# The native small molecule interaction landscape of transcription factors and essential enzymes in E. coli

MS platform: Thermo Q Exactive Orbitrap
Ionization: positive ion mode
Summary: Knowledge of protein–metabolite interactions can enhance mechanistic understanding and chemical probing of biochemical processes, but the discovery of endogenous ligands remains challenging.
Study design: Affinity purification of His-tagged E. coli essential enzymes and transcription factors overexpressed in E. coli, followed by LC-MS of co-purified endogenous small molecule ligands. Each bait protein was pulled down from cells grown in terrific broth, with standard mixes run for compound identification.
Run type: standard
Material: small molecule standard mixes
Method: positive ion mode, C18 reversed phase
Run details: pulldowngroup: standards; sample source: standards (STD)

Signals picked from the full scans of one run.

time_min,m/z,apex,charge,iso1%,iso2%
2.74,325.191,8.2e6,1,21,2
2.76,297.196,5.0e6,1,20,2
2.79,430.052,4.9e5,1,22,-
2.81,477.126,6.3e6,1,25,7
2.81,328.111,3.6e6,1,18,4
2.81,330.127,2.1e6,1,18,4
2.81,432.066,7.9e5,1,20,8
2.84,239.000,2.9e6,1,9,2
2.84,224.985,2.6e6,1,7,-
2.84,153.055,1.6e6,1,10,-
2.84,370.915,4.5e5,1,12,-
2.84,242.995,4.3e5,-,-,-
2.93,327.207,9.4e6,1,22,2
2.93,491.142,2.6e6,1,26,7
2.93,303.050,2.5e6,1,16,-
2.93,611.162,2.0e6,1,30,7
2.93,665.081,1.3e6,1,34,10
2.93,465.103,6.7e5,1,25,-
2.93,519.023,6.0e5,1,23,-
2.93,258.062,4.6e5,1,11,9
2.95,509.099,2.5e6,1,24,11
2.95,316.112,1.9e6,1,17,5
2.95,331.129,1.2e6,1,19,-
2.99,365.099,4.8e5,1,20,9
3.08,183.065,3.0e6,1,10,-
3.08,282.990,1.2e6,1,10,-
3.08,301.001,8.7e5,1,11,-
3.08,250.964,4.1e5,-,-,-
3.09,266.011,1.2e7,1,11,2
3.09,248.001,5.7e6,1,11,-
3.09,395.069,4.7e6,1,22,-
3.09,280.027,2.3e6,1,12,-
3.09,204.011,2.0e6,1,9,-
3.09,393.931,1.7e6,1,16,-
3.09,385.040,1.4e6,1,21,31
3.09,326.015,1.2e6,1,11,-
3.09,220.006,1.2e6,-,-,-
3.09,222.021,1.1e6,1,9,-
3.09,240.081,8.1e5,1,9,-
3.09,250.039,7.7e5,1,11,-
3.09,264.016,7.6e5,-,-,-
3.09,255.982,7.4e5,1,8,31
3.09,362.099,5.7e5,1,14,-
3.09,252.032,5.5e5,-,-,-
3.09,367.074,5.3e5,-,-,-
3.09,464.038,5.2e5,1,19,-
3.09,246.005,3.9e5,-,-,-
3.13,336.123,5.5e5,1,21,-
3.15,523.115,8.4e6,1,27,12
3.15,511.148,4.3e5,1,27,-
3.16,512.132,1.3e6,1,29,7
3.18,637.122,3.7e6,1,31,11
3.18,583.203,2.0e6,1,30,8
3.18,275.092,1.8e6,1,16,-
3.18,541.071,1.4e6,1,26,18
3.18,421.150,9.6e5,1,23,-
3.18,403.139,4.3e5,1,24,-
3.22,306.080,7.1e5,1,15,-
3.22,264.069,5.8e5,1,14,-
3.24,309.006,5.7e6,1,14,2
3.24,173.060,3.4e6,1,12,-
3.24,191.070,2.5e6,1,12,-
3.24,281.011,2.3e6,1,11,3
3.24,471.074,2.2e6,1,26,-
3.24,290.995,1.7e6,1,13,-
3.24,295.026,7.4e5,1,12,-
3.24,263.000,6.6e5,1,10,-
3.24,242.284,6.5e5,1,18,-
3.24,261.042,6.0e5,1,9,-
3.24,408.930,6.0e5,1,16,-
3.24,219.010,5.3e5,1,9,33
3.24,380.935,4.9e5,1,15,-
3.24,231.063,4.5e5,-,-,-
3.24,279.044,4.1e5,-,-,-
3.25,445.160,1.6e6,-,-,-
3.27,241.204,1.5e6,2,31,-
3.27,243.149,5.9e5,-,-,-
3.29,182.063,1.4e6,-,-,-
3.29,342.264,6.8e5,-,-,-
3.30,330.127,2.1e8,1,18,4
3.30,247.133,2.9e7,1,17,1
3.30,173.096,1.0e7,1,13,-
3.30,347.057,4.3e6,1,19,-
3.30,269.114,3.7e6,1,15,-
3.30,365.068,2.5e6,1,19,-
3.30,158.072,1.9e6,1,11,-
3.30,201.127,1.9e6,1,16,-
3.30,515.240,1.0e6,1,39,-
3.30,180.035,8.9e5,1,10,9
3.30,246.862,8.7e5,-,-,-
3.30,319.062,6.6e5,1,14,-
3.30,301.052,6.2e5,-,-,-
3.30,229.122,6.0e5,1,12,-
3.30,379.084,6.0e5,1,19,-
3.30,721.168,5.3e5,1,39,72
3.30,303.067,5.2e5,1,21,-
3.30,150.091,4.5e5,1,10,-
3.30,492.987,4.1e5,-,-,-
3.30,425.071,4.1e5,-,-,-
3.30,297.147,4.0e5,1,21,-
3.32,260.164,2.2e8,1,18,1
3.32,404.109,2.0e7,1,21,8
3.32,183.080,3.0e6,1,15,-
3.32,328.111,2.2e6,1,18,-
3.32,218.117,1.3e6,1,15,-
3.32,155.085,1.2e6,1,13,-
3.32,415.119,1.1e6,1,14,-
3.32,157.065,9.8e5,1,13,-
3.32,242.154,9.4e5,1,22,-
3.32,254.908,6.8e5,-,-,-
3.32,165.070,5.7e5,1,13,-
3.32,377.068,5.4e5,1,22,-
3.33,219.031,4.3e6,1,6,-
3.33,201.021,2.6e6,1,7,-
3.33,233.047,8.0e5,-,-,-
3.33,332.935,8.0e5,-,-,-
3.33,301.073,5.9e5,-,-,-
3.33,247.008,5.1e5,-,-,-
3.33,283.062,4.6e5,-,-,-
3.33,314.924,4.3e5,-,-,-
3.33,304.171,4.0e5,1,16,-
3.38,549.296,1.3e6,1,34,7
3.42,555.086,5.0e6,1,26,17
3.42,470.120,4.6e5,1,27,-
3.45,290.011,1.3e7,1,14,2
3.45,190.086,8.9e6,1,13,1
3.45,246.021,2.2e6,1,12,-
3.45,212.068,1.3e6,1,12,-
3.45,279.982,9.7e5,1,9,36
3.45,262.016,9.0e5,1,9,-
3.45,288.015,8.5e5,-,-,-
3.45,274.038,7.9e5,1,16,-
3.45,369.253,7.1e5,1,21,-
3.45,189.078,4.7e5,-,-,-
3.45,526.146,4.4e5,1,26,-
3.45,216.010,4.0e5,1,11,-
3.46,180.174,8.3e7,1,13,1
3.46,163.148,6.4e7,1,13,1
3.46,429.178,1.3e6,-,-,-
3.46,524.130,5.9e5,1,31,7
3.48,407.196,2.3e8,1,26,4
3.48,315.133,1.7e6,1,24,-
3.50,432.253,2.3e6,1,30,4
3.50,451.203,4.8e5,1,29,-
3.51,361.200,2.3e7,1,24,3
3.51,479.135,2.7e6,-,-,-
3.51,461.125,1.3e6,1,28,-
3.51,493.151,1.2e6,1,30,-
3.53,383.182,1.4e6,1,26,-
3.54,455.290,2.5e8,1,29,5
3.54,165.091,7.2e5,1,12,-
3.54,477.272,4.4e5,1,39,-
3.56,511.146,1.5e7,1,27,7
3.58,480.212,2.7e8,1,29,5
3.58,315.096,3.0e6,1,18,-
3.58,436.081,2.1e6,1,25,13
3.58,478.196,1.5e6,1,33,-
3.58,359.122,7.5e5,1,20,-
3.59,332.069,1.4e8,1,16,4
3.59,342.263,3.3e6,1,20,3
3.59,587.057,1.1e6,1,24,21
3.59,164.081,6.0e5,-,-,-
3.59,261.023,4.2e5,-,-,-
3.59,431.994,3.9e5,-,-,-
3.61,556.102,1.3e6,1,30,16
3.62,363.216,9.8e7,1,23,3
3.62,463.141,1.2e7,1,25,5
3.62,605.276,7.5e6,1,35,10
3.62,385.198,5.5e6,1,22,3
3.62,481.151,4.7e6,1,27,6
3.62,495.167,3.2e6,1,25,7
3.62,327.195,2.8e6,1,21,-
3.62,543.118,2.1e6,1,30,14
3.62,345.205,2.1e6,1,24,-
3.62,404.221,1.4e6,1,29,-
3.62,309.184,1.1e6,1,22,-
3.62,747.406,1.1e6,-,-,-
3.62,461.145,8.8e5,1,28,-
3.62,825.349,8.5e5,1,45,-
3.62,541.154,7.1e5,-,-,-
3.62,465.178,5.7e5,1,22,-
3.62,453.112,5.2e5,-,-,-
3.62,297.184,4.3e5,-,-,-
3.62,267.174,3.9e5,-,-,-
3.62,536.170,3.9e5,-,-,-
3.64,261.078,1.2e7,1,11,1
3.64,431.208,1.2e7,1,24,6
3.64,153.127,6.6e6,1,13,-
3.64,243.067,5.9e6,1,10,-
3.64,275.093,3.3e6,1,11,-
3.64,211.130,3.2e6,1,10,-
3.64,321.081,2.0e6,1,15,-
3.64,171.138,1.4e6,1,10,-
3.64,388.997,1.4e6,1,13,-
3.64,354.051,1.3e6,-,-,-
3.64,531.133,1.3e6,-,-,-
3.64,245.106,1.0e6,-,-,-
3.64,521.104,9.9e5,-,-,-
3.64,257.083,8.3e5,-,-,-
3.64,429.213,8.3e5,-,-,-
3.64,185.153,8.2e5,1,12,-
3.64,415.236,8.1e5,-,-,-
3.64,225.057,7.5e5,-,-,-
3.64,259.083,7.4e5,-,-,-
3.64,227.095,6.5e5,-,-,-
3.64,407.008,5.8e5,-,-,-
3.64,302.081,5.5e5,-,-,-
3.64,603.281,4.6e5,-,-,-
3.64,214.089,3.9e5,-,-,-
3.66,513.171,9.4e6,1,27,8
3.66,241.203,2.9e6,2,27,-
3.66,511.174,5.2e5,-,-,-
3.67,271.111,9.4e7,1,13,4
3.67,293.093,3.1e7,1,13,5
3.67,371.036,2.8e7,1,15,4
3.67,357.056,7.8e6,1,16,4
3.67,375.067,6.6e6,1,15,5
3.67,595.134,5.6e6,1,30,13
3.67,675.187,4.9e6,1,38,14
3.67,343.041,2.6e6,1,13,6
3.67,172.042,2.1e6,1,6,-
3.67,403.044,1.9e6,1,16,8
3.67,369.040,1.8e6,1,16,-
3.67,338.097,1.7e6,2,35,-
3.67,361.007,1.6e6,1,14,35
3.67,389.082,1.3e6,-,-,-
3.67,155.016,1.2e6,-,-,-
3.67,687.239,9.6e5,1,35,-
3.67,277.119,6.9e5,-,-,-
3.67,563.197,6.8e5,-,-,-
3.67,361.051,6.6e5,1,15,-
3.67,355.062,6.5e5,-,-,-
3.67,412.039,6.4e5,1,22,-
3.67,398.059,6.2e5,1,23,-
3.67,327.068,5.9e5,-,-,-
3.67,374.059,5.8e5,-,-,-
3.67,384.044,5.6e5,-,-,-
3.67,373.072,5.1e5,-,-,-
3.67,613.096,5.1e5,1,30,-
3.67,547.223,4.9e5,-,-,-
3.67,325.030,4.7e5,-,-,-
3.67,488.971,4.5e5,-,-,-
3.69,298.070,2.8e6,2,27,-
3.69,345.105,1.3e6,1,11,10
3.69,470.960,7.9e5,1,20,-
3.69,297.147,5.8e5,-,-,-
3.69,283.131,5.5e5,-,-,-
3.69,512.131,5.4e5,-,-,-
3.70,497.131,7.7e5,1,26,-
3.70,293.128,4.5e5,1,21,21
3.72,390.094,7.6e5,1,19,-
3.74,528.125,7.0e5,1,31,-
3.74,446.164,5.2e5,-,-,-
3.75,204.102,1.6e7,1,14,1
3.75,304.027,1.2e7,1,16,3
3.75,226.084,2.5e6,1,13,-
3.75,435.149,2.1e6,1,25,-
3.75,260.037,1.2e6,1,14,-
3.75,302.031,8.3e5,-,-,-
3.75,203.094,7.4e5,-,-,-
3.75,288.054,7.3e5,-,-,-
3.75,293.998,7.2e5,-,-,-
3.75,255.113,6.8e5,1,16,-
3.77,287.103,5.4e5,-,-,-
3.80,346.085,1.1e6,1,15,-
3.80,484.135,8.5e5,1,26,-
3.80,363.052,6.6e5,1,19,-
3.80,527.290,5.3e5,1,33,-
3.80,468.054,4.1e5,1,26,17
3.82,373.201,3.2e7,1,24,3
3.82,734.468,1.5e7,1,41,10
3.82,355.190,1.2e7,1,22,3
3.82,393.207,9.5e6,1,24,3
3.82,415.188,4.9e6,1,25,4
3.82,337.179,4.2e6,1,22,-
3.82,511.142,4.1e6,1,28,6
3.82,493.131,2.4e6,1,28,6
3.82,525.158,2.0e6,1,24,10
3.82,319.169,1.6e6,1,23,-
3.82,748.447,1.3e6,1,38,10
3.82,237.127,1.0e6,1,19,4
3.82,279.174,9.8e5,1,22,-
3.82,473.125,8.3e5,1,25,-
3.82,576.374,8.3e5,1,40,-
3.82,291.174,7.6e5,-,-,-
3.82,409.109,5.4e5,1,22,-
3.82,327.195,4.7e5,-,-,-
3.82,325.180,4.3e5,-,-,-
3.82,345.606,4.3e5,-,-,-
3.82,277.158,3.9e5,-,-,-
3.82,571.145,3.8e5,1,42,-
3.83,526.146,6.2e5,1,32,-
3.83,164.284,4.7e5,-,-,-
3.83,308.057,4.1e5,-,-,-
3.85,167.085,2.3e6,1,16,-
3.85,314.095,1.2e6,1,22,-
3.85,651.370,1.1e6,1,50,36
3.85,364.103,7.0e5,1,24,-
3.86,308.200,3.4e8,1,23,3
3.86,165.458,2.1e6,-,-,-
3.86,165.069,8.3e5,1,15,-
3.86,388.226,7.1e5,1,31,-
3.86,575.090,5.4e5,1,25,-
3.90,324.137,2.9e8,1,16,4
3.90,357.095,7.6e7,1,22,4
3.90,346.119,2.2e7,1,15,4
3.90,424.062,2.0e7,1,20,6
3.90,669.249,9.1e6,1,36,11
3.90,457.019,6.9e6,1,23,4
3.90,631.330,6.0e6,1,41,8
3.90,475.030,3.4e6,1,25,-
3.90,379.077,2.4e6,1,20,-
3.90,489.046,1.8e6,1,26,-
3.90,351.097,1.7e6,2,38,-
3.90,422.066,1.5e6,1,22,-
3.90,713.182,1.1e6,1,44,-
3.90,647.267,9.7e5,-,-,-
3.90,414.033,9.4e5,1,20,43
3.90,367.575,8.9e5,-,-,-
3.90,408.089,7.0e5,-,-,-
3.90,780.149,6.8e5,-,-,-
3.90,153.102,6.5e5,-,-,-
3.90,155.016,6.0e5,-,-,-
3.90,446.991,5.6e5,1,21,44
3.90,465.065,5.5e5,1,29,-
3.90,707.160,4.7e5,1,46,-
3.90,455.024,4.5e5,1,38,-
3.90,535.034,4.1e5,1,34,-
3.90,411.013,4.1e5,-,-,-
3.90,428.057,3.8e5,-,-,-
3.91,352.042,1.8e8,1,14,9
3.91,716.458,4.2e7,1,40,11
3.91,558.363,3.8e7,1,32,7
3.91,675.172,2.7e7,1,35,15
3.91,540.352,6.8e6,1,33,7
3.91,522.342,3.6e6,1,36,5
3.91,451.966,1.4e6,1,19,-
3.91,684.431,1.4e6,1,55,15
3.91,168.113,5.7e5,-,-,-
3.91,214.550,5.6e5,2,16,-
3.91,523.987,5.2e5,-,-,-
3.91,158.117,4.5e5,-,-,-
3.91,500.321,4.3e5,-,-,-
3.91,697.154,4.1e5,-,-,-
3.91,689.202,4.0e5,1,43,21
3.91,227.047,4.0e5,-,-,-
3.91,382.190,3.8e5,-,-,-
3.93,510.151,1.9e6,1,31,-
3.93,374.023,1.6e6,1,17,-
3.93,508.136,4.1e5,1,37,-
3.95,516.107,2.6e6,1,32,11
3.95,158.154,1.5e6,1,9,-
3.95,568.157,8.4e5,1,30,-
3.96,235.075,4.0e5,-,-,-
3.99,540.108,2.9e6,1,32,12
3.99,246.243,4.6e5,1,14,-
4.03,339.195,7.7e5,1,23,-
4.03,326.095,4.5e5,1,16,-
4.08,718.473,7.8e5,1,39,12
4.10,319.226,1.3e6,1,23,-
4.10,511.182,1.1e6,2,44,-
4.10,859.304,8.1e5,1,45,23
4.10,542.123,7.7e5,1,33,14
4.10,989.419,7.4e5,1,52,-
4.10,984.464,6.9e5,1,43,18
4.10,538.142,5.1e5,2,49,-
4.11,341.211,1.9e8,1,24,3
4.11,363.192,1.6e7,1,24,3
4.11,459.146,5.6e6,1,27,6
4.11,441.135,4.2e6,1,25,5
4.11,473.161,2.8e6,1,27,10
4.11,703.396,2.0e6,1,52,10
4.11,358.237,7.8e5,1,25,-
4.11,323.200,7.8e5,1,27,-
4.11,413.140,6.4e5,1,25,-
4.11,463.131,5.2e5,1,19,26
4.11,519.149,5.0e5,1,39,-
4.11,449.117,4.7e5,1,21,32
4.11,395.129,4.4e5,1,24,-
4.13,548.079,4.6e5,-,-,-
4.14,315.162,1.7e8,1,20,32
4.14,311.185,6.1e6,1,18,-
4.14,268.088,2.6e6,1,17,32
4.14,333.167,2.5e6,1,18,-
4.14,242.073,2.1e6,1,17,29
4.14,270.104,2.1e6,1,17,28
4.14,157.667,1.1e6,-,-,-
4.14,209.117,1.1e6,1,16,-
4.14,383.115,9.5e5,1,16,-
4.14,397.130,9.0e5,1,21,-
4.14,255.122,8.1e5,-,-,-
4.14,237.112,7.1e5,1,19,-
4.14,293.174,5.8e5,1,16,-
4.14,227.049,4.9e5,1,11,35
4.14,365.104,4.2e5,-,-,-
4.14,411.109,4.1e5,-,-,-
4.18,277.179,9.4e5,1,19,-
4.18,203.106,6.3e5,-,-,-
4.18,161.096,4.5e5,-,-,-
4.19,343.227,3.8e5,1,27,-
